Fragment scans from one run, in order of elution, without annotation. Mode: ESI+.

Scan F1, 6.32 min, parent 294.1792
277.151 100
231.145 66
259.140 64
241.129 22
165.096 18
215.112 14
217.128 14
189.096 13
226.104 12
93.073 11
81.072 9
175.081 9
151.079 8
79.056 8
149.100 8
57.036 5

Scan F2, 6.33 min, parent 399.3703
198.191 100
399.371 47
382.341 29
81.072 11
215.219 11
55.056 11
83.088 10
69.072 10
364.331 8
216.201 7
95.088 6
71.087 5
215.776 5
97.104 4
93.073 4
119.089 4
364.233 4
109.105 4
79.056 4
72.908 4
209.894 4
97.067 4
160.174 3

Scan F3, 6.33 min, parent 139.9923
116.975 100
57.937 23
58.067 21
83.063 11
70.067 6
72.042 4

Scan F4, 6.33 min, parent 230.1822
57.072 100
213.155 29
141.095 18
99.084 10
58.067 5
121.977 5
93.073 4
165.968 4
134.150 3
109.068 3
127.079 3
120.968 3
69.072 3

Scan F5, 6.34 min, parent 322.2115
191.112 100
151.080 29
305.183 20
135.085 8
163.117 5
163.080 4
173.100 4

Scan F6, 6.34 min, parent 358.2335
57.072 100
295.199 27
267.203 22
277.188 19
239.135 18
221.124 16
249.192 10
121.104 9
123.084 8
109.068 8
149.100 6
340.029 6
133.105 6
137.063 6
351.030 5
69.072 5

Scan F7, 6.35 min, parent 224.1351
224.135 100
93.073 70
165.060 37
121.068 25
79.057 23
91.057 19
113.967 16
58.067 15
159.973 9
60.083 9
141.963 8
119.053 8
200.978 5
95.052 4
56.944 4
155.979 4
105.048 3
97.972 3
103.057 3
150.031 3
131.978 3
72.939 2

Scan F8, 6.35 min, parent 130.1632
130.163 100
88.115 48
87.007 23
74.099 9
74.026 8
57.072 8
78.001 5
113.967 4
84.083 4
85.067 3

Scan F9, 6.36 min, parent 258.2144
226.187 100
95.088 20
81.072 20
107.089 16
83.088 15
67.056 15
180.179 15
163.153 13
121.104 12
181.163 10
55.056 10
69.072 10
79.057 9
97.067 9
109.105 8
111.084 8
100.079 7
97.104 7
52.941 5

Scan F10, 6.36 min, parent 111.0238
88.007 100
97.013 45
70.067 10
79.001 7
89.004 5
83.063 4
107.016 4

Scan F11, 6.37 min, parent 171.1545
89.074 100
171.154 99
72.047 99
83.088 28
55.056 27
53.991 3

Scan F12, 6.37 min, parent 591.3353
343.175 100
591.335 43
164.075 21
136.080 16
283.153 10
225.146 9
211.129 7
252.929 5
310.936 5
353.864 5
58.928 4

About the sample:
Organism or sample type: Mus musculus
Instrument: Q Exactive
Project: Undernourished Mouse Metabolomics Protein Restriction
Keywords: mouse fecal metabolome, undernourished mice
